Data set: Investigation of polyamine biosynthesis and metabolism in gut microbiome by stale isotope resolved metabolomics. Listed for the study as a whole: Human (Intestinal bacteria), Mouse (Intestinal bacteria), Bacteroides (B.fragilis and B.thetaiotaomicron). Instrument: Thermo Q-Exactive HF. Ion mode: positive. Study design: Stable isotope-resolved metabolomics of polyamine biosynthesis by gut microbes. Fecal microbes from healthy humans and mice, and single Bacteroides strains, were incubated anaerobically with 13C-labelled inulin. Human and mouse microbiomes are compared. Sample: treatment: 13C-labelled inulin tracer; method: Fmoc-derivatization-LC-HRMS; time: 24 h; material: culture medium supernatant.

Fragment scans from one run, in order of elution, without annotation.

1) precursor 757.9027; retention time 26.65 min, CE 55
{63.7530:68 67.7186:74 80.7796:71 136.1698:77 149.3718:74 191.3693:78 197.7044:88 202.2668:73 261.1559:83 342.9392:100 378.5303:82 386.5407:80}

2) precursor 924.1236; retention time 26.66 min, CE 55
{76.5469:85 97.4761:97 114.1933:81 138.9194:83 189.0850:95 230.6038:83 318.1378:89 478.5884:100}

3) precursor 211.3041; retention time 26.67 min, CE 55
{58.5415:80 74.7033:82 79.3587:96 83.0928:91 95.6498:100 144.3340:90 165.6051:97 179.1028:93}

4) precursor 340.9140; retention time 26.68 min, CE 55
{51.5497:70 52.3944:69 84.2129:100 162.9014:90 225.8363:80}

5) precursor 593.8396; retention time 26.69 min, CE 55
{53.8267:70 67.5885:75 78.2720:91 87.0836:100 90.8539:91 91.8535:82 133.7048:85 192.2506:86 222.0167:86 223.3555:84 387.0615:91}

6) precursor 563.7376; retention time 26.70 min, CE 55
{64.4563:81 81.9425:89 84.2436:91 108.0273:91 116.4186:100 184.0956:99}

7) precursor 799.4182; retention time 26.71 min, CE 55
{113.1538:97 149.9323:93 154.9153:81 242.8877:100 401.9533:96 562.0264:97}

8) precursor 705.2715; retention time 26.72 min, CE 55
{52.5742:81 116.0822:75 157.7790:94 244.3588:100 247.5827:94 291.1031:94 524.9479:94}

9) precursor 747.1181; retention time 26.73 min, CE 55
{98.3315:95 99.9714:95 100.6212:98 117.5188:97 149.4113:94 149.6626:100 192.2182:92 327.4107:98 437.3499:100}

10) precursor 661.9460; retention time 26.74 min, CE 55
{69.8794:83 203.9557:97 457.1414:100 481.4851:91 557.5085:91}

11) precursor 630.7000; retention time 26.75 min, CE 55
{56.2806:72 56.5884:83 67.1428:77 78.1406:86 81.8065:80 177.1812:82 406.2723:100 584.1714:87}

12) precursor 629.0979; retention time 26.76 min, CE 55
{55.1908:68 67.4661:80 76.1532:81 81.3794:73 98.4057:68 180.4774:82 387.1415:81 475.4455:100}

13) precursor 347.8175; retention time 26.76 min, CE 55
{110.9949:72 133.0248:78 220.8912:100 261.2090:75 266.7703:71 322.3498:73}

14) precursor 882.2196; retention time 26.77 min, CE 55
{116.0771:100 230.0999:85 254.7634:89 393.8223:98}

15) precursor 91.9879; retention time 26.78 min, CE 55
{56.9128:79 59.3879:77 66.6042:83 77.2751:84 86.4042:100 88.5384:92}

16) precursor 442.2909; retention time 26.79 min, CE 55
{53.0229:88 64.0022:74 136.9506:83 173.9172:91 335.4081:100}

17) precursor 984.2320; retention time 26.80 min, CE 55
{90.3325:93 96.3316:80 237.1578:95 552.6794:100}

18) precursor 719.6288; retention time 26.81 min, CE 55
{56.0011:71 178.9295:79 703.9112:100 710.9042:82}

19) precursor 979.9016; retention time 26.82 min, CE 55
{75.1531:100 91.0239:70 93.7248:72 119.4354:67 619.1627:81 765.5043:75}

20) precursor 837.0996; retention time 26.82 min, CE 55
{64.9866:74 75.8775:70 128.8334:88 282.9657:98 547.1528:93 601.1148:100 620.0565:85}

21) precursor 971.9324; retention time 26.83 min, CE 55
{87.7885:79 132.8511:82 140.4360:83 292.5873:100 406.1956:88}

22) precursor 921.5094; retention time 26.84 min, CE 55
{81.7135:65 167.4545:73 502.0450:100 605.2721:76 834.9045:81}

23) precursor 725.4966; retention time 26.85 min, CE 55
{87.9842:71 88.0353:87 155.1536:72 473.9170:100}

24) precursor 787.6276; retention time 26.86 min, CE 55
{70.9748:78 488.4257:97 555.4319:89 675.8735:100}

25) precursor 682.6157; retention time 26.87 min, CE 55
{59.7008:78 74.9984:100 110.9559:97 114.1167:98}

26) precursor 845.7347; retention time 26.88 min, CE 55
{204.0018:73 246.9810:83 250.9809:64 323.0877:78 372.8918:80 535.7400:77 662.1682:100 669.4894:79}

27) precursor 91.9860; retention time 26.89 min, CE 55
{52.8681:78 73.8513:78 85.5293:87 90.3107:100}

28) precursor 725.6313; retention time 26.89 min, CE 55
{67.9669:84 89.9687:85 136.8552:86 167.0092:85 475.4572:100 567.6359:100 620.1591:89 667.5632:100}

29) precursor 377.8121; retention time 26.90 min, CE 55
{53.2855:85 55.2086:86 64.5842:82 66.9204:89 78.2137:91 79.9860:86 82.2154:92 86.6366:86 87.5556:84 116.0243:97 127.3870:94 158.4801:100}

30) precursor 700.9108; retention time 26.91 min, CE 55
{55.9051:67 142.1385:93 164.0814:81 202.9332:82 320.6890:79 344.2742:100 344.3962:95 469.8140:87 542.6014:93 637.7310:94}

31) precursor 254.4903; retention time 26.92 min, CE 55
{54.1539:79 55.7931:74 108.2087:86 127.5715:92 144.7845:87 190.8878:100}

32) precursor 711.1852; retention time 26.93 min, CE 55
{54.0594:71 56.8601:72 61.7697:90 61.8619:81 100.1919:87 137.0176:89 154.4903:87 609.2431:100}

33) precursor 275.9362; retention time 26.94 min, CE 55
{135.3548:100 171.8445:94}

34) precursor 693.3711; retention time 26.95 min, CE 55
{59.1502:88 91.9878:83 101.8297:91 137.1577:87 139.5591:100 158.3912:84}

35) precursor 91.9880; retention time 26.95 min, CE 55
{51.0296:85 74.0603:100 77.7065:85}

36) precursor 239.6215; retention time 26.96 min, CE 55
{52.9095:82 135.1046:91 189.9152:97 198.0938:100}

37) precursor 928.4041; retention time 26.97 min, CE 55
{72.1194:83 88.3039:73 96.0907:75 392.6466:91 896.6638:100}

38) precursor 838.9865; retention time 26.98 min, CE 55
{62.9630:77 267.3330:83 344.7578:100 461.0559:84 598.3282:83 801.0060:96}

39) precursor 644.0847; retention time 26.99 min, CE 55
{64.4142:80 67.5956:77 102.5752:83 128.4176:75 138.5671:74 160.6974:71 172.4009:83 355.7731:100 496.2124:88 581.2935:87}

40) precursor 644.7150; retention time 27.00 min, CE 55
{51.3498:89 92.9070:98 198.5630:100 199.5386:84}
